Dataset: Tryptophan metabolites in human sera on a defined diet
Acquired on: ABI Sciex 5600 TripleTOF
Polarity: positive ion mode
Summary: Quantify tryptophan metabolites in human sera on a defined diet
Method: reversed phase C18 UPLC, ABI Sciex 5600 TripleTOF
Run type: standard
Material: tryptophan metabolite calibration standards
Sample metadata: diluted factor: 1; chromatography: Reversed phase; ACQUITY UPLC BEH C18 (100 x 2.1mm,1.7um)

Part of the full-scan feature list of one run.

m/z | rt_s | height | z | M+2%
453.844 | 9 | 2.4e2 | - | -
141.999 | 9 | 1.4e2 | - | -
253.938 | 9 | 1.4e2 | - | -
234.009 | 12 | 1.7e2 | - | -
101.069 | 14 | 2.0e2 | - | -
125.998 | 14 | 1.9e2 | - | -
167.970 | 14 | 1.5e2 | - | -
237.967 | 14 | 1.1e2 | - | -
191.127 | 14 | 8.4e1 | - | -
135.093 | 25 | 7.2e1 | - | -
125.108 | 25 | 7.0e1 | - | -
79.006 | 28 | 7.2e1 | - | -
253.984 | 30 | 2.0e2 | - | -
217.185 | 30 | 1.8e2 | - | -
173.981 | 30 | 1.5e2 | - | -
109.075 | 30 | 7.8e1 | - | -
179.127 | 32 | 1.1e2 | - | -
239.117 | 32 | 1.1e2 | - | -
181.111 | 32 | 9.8e1 | - | -
155.018 | 32 | 9.6e1 | - | -
153.108 | 32 | 8.9e1 | - | -
137.078 | 32 | 8.6e1 | - | -
127.987 | 32 | 8.2e1 | - | -
98.069 | 32 | 7.6e1 | - | -
245.883 | 35 | 2.4e2 | - | -
214.919 | 35 | 2.3e2 | - | -
148.055 | 35 | 2.1e2 | - | -
383.341 | 35 | 2.0e2 | - | -
103.966 | 35 | 1.9e2 | - | -
220.206 | 35 | 1.8e2 | - | -
185.114 | 35 | 1.8e2 | - | -
218.952 | 35 | 1.7e2 | - | -
132.977 | 35 | 1.6e2 | - | -
114.102 | 35 | 1.6e2 | - | -
199.194 | 35 | 1.4e2 | - | -
161.112 | 35 | 1.3e2 | - | -
111.127 | 35 | 1.2e2 | - | -
381.327 | 35 | 1.2e2 | - | -
224.097 | 35 | 1.1e2 | - | -
70.997 | 35 | 1.0e2 | - | -
137.978 | 35 | 9.4e1 | - | -
84.004 | 35 | 9.2e1 | - | -
128.119 | 35 | 9.1e1 | - | -
82.020 | 35 | 7.6e1 | - | -
159.062 | 35 | 6.3e1 | - | -
73.070 | 35 | 5.1e1 | - | -
163.128 | 37 | 1.7e2 | - | -
219.922 | 37 | 1.3e2 | - | -
128.044 | 37 | 1.2e2 | - | -
53.943 | 37 | 7.4e1 | - | -
88.084 | 37 | 7.0e1 | - | -
71.054 | 37 | 5.9e1 | - | -
172.881 | 37 | 5.5e1 | - | -
70.070 | 37 | 5.2e1 | - | -
70.947 | 37 | 4.6e1 | - | -
227.227 | 37 | 4.5e1 | - | -
79.003 | 37 | 4.5e1 | - | -
162.990 | 39 | 2.3e2 | - | -
185.005 | 39 | 2.2e2 | - | -
104.018 | 39 | 2.1e2 | - | -
201.032 | 39 | 2.1e2 | - | -
225.937 | 39 | 2.0e2 | - | -
230.918 | 39 | 2.0e2 | - | -
197.147 | 39 | 1.9e2 | - | -
194.140 | 39 | 1.9e2 | - | -
124.051 | 39 | 1.9e2 | - | -
132.116 | 39 | 1.8e2 | - | -
257.279 | 39 | 1.7e2 | - | -
234.120 | 39 | 1.7e2 | - | -
138.001 | 39 | 1.6e2 | - | -
113.143 | 39 | 1.5e2 | - | -
200.114 | 39 | 1.5e2 | - | -
237.968 | 39 | 1.5e2 | - | -
212.906 | 39 | 1.4e2 | - | -
163.017 | 39 | 1.2e2 | - | -
120.092 | 39 | 1.1e2 | - | -
229.243 | 39 | 1.0e2 | - | -
172.116 | 39 | 1.0e2 | - | -
281.085 | 39 | 1.0e2 | - | -
130.020 | 39 | 7.8e1 | - | -
74.942 | 39 | 7.5e1 | - | -
175.057 | 39 | 6.9e1 | - | -
160.077 | 39 | 6.0e1 | - | -
96.669 | 39 | 6.0e1 | - | -
122.092 | 42 | 1.0e2 | - | -
85.001 | 42 | 6.0e1 | - | -
234.010 | 44 | 2.3e2 | - | -
144.975 | 44 | 2.1e2 | - | -
112.087 | 44 | 2.1e2 | - | -
87.052 | 44 | 1.8e2 | - | -
125.979 | 44 | 1.8e2 | - | -
169.114 | 44 | 1.6e2 | - | -
127.161 | 44 | 1.6e2 | - | -
90.515 | 44 | 1.6e2 | - | -
95.981 | 44 | 1.2e2 | - | -
107.059 | 44 | 1.2e2 | - | -
131.131 | 44 | 1.2e2 | - | -
119.098 | 44 | 1.1e2 | - | -
185.210 | 44 | 1.0e2 | - | -
218.129 | 44 | 1.0e2 | - | -
134.085 | 44 | 9.5e1 | - | -
199.129 | 44 | 8.9e1 | - | -
81.944 | 44 | 8.6e1 | - | -
445.176 | 44 | 8.0e1 | - | -
181.119 | 44 | 7.6e1 | - | -
111.090 | 44 | 6.6e1 | - | -
77.947 | 44 | 5.2e1 | - | -
116.118 | 46 | 7.8e1 | - | -
320.940 | 46 | 5.9e1 | - | -
97.109 | 46 | 4.4e1 | - | -
213.147 | 48 | 9.6e1 | - | -
372.149 | 51 | 2.2e2 | - | -
217.134 | 51 | 2.0e2 | - | -
383.346 | 51 | 1.8e2 | - | -
239.266 | 51 | 1.6e2 | - | -
464.497 | 51 | 1.6e2 | - | -
260.919 | 51 | 1.6e2 | - | -
211.133 | 51 | 1.3e2 | - | -
256.923 | 51 | 1.3e2 | - | -
209.118 | 51 | 1.2e2 | - | -
157.114 | 51 | 1.1e2 | - | -
142.100 | 51 | 9.8e1 | - | -
130.085 | 51 | 7.6e1 | - | -
174.131 | 51 | 6.3e1 | - | -
206.970 | 51 | 6.2e1 | - | -
116.984 | 53 | 1.9e2 | - | -
217.028 | 53 | 1.5e2 | - | -
179.126 | 53 | 8.7e1 | - | -
85.107 | 53 | 6.3e1 | - | -
355.115 | 55 | 2.4e2 | - | -
278.943 | 55 | 2.4e2 | - | -
371.363 | 55 | 2.4e2 | - | -
128.078 | 55 | 2.4e2 | - | -
367.348 | 55 | 2.4e2 | - | -
138.995 | 55 | 2.3e2 | - | -
226.288 | 55 | 2.1e2 | - | -
141.178 | 55 | 2.1e2 | - | -
327.122 | 55 | 2.1e2 | - | -
193.144 | 55 | 2.1e2 | - | -
195.141 | 55 | 1.9e2 | - | -
152.086 | 55 | 1.9e2 | - | -
297.293 | 55 | 1.8e2 | - | -
197.983 | 55 | 1.5e2 | - | -
158.098 | 55 | 1.5e2 | - | -
154.983 | 55 | 1.5e2 | - | -
392.339 | 55 | 1.4e2 | - | -
197.928 | 55 | 1.4e2 | - | -
279.194 | 55 | 1.4e2 | - | -
144.999 | 55 | 1.4e2 | - | -
189.149 | 55 | 1.4e2 | - | -
156.118 | 55 | 1.3e2 | - | -
155.196 | 55 | 1.3e2 | - | -
204.032 | 55 | 1.2e2 | - | -
260.967 | 55 | 1.2e2 | - | -
108.055 | 55 | 1.2e2 | - | -
149.076 | 55 | 1.2e2 | - | -
133.943 | 55 | 1.1e2 | - | -
206.012 | 55 | 1.0e2 | - | -
173.982 | 55 | 1.0e2 | - | -
158.019 | 55 | 1.0e2 | - | -
100.122 | 55 | 9.9e1 | - | -
339.309 | 55 | 9.2e1 | - | -
160.113 | 55 | 9.0e1 | - | -
355.155 | 55 | 8.8e1 | - | -
177.075 | 55 | 8.3e1 | - | -
105.944 | 55 | 8.0e1 | - | -
103.048 | 55 | 7.9e1 | - | -
87.931 | 55 | 7.0e1 | - | -
209.966 | 58 | 2.1e2 | - | -
290.893 | 58 | 2.0e2 | - | -
193.938 | 58 | 2.0e2 | - | -
207.971 | 58 | 1.9e2 | - | -
213.949 | 58 | 1.8e2 | - | -
235.971 | 58 | 1.5e2 | - | -
121.076 | 58 | 6.2e1 | - | -
118.952 | 62 | 1.4e2 | - | -
122.976 | 65 | 1.7e2 | - | -
144.973 | 65 | 1.2e2 | - | -
171.162 | 65 | 9.1e1 | - | -
201.032 | 65 | 7.6e1 | - | -
102.065 | 65 | 5.4e1 | - | -
163.974 | 71 | 2.0e2 | - | -
267.016 | 71 | 9.0e1 | - | -
100.923 | 74 | 2.0e2 | - | -
165.973 | 74 | 1.9e2 | - | -
102.022 | 74 | 1.5e2 | - | -
159.127 | 74 | 1.4e2 | - | -
123.128 | 74 | 1.2e2 | - | -
101.949 | 81 | 2.4e2 | - | -
127.987 | 81 | 8.5e1 | - | -
99.957 | 81 | 6.3e1 | - | -
120.092 | 81 | 5.0e1 | - | -
230.918 | 88 | 9.6e1 | - | -
209.964 | 90 | 2.3e2 | - | -
290.894 | 90 | 2.0e2 | - | -
115.950 | 90 | 2.0e2 | - | -
373.142 | 90 | 2.0e2 | - | -
173.982 | 90 | 1.7e2 | - | -
182.103 | 90 | 1.6e2 | - | -
230.129 | 90 | 1.6e2 | - | -
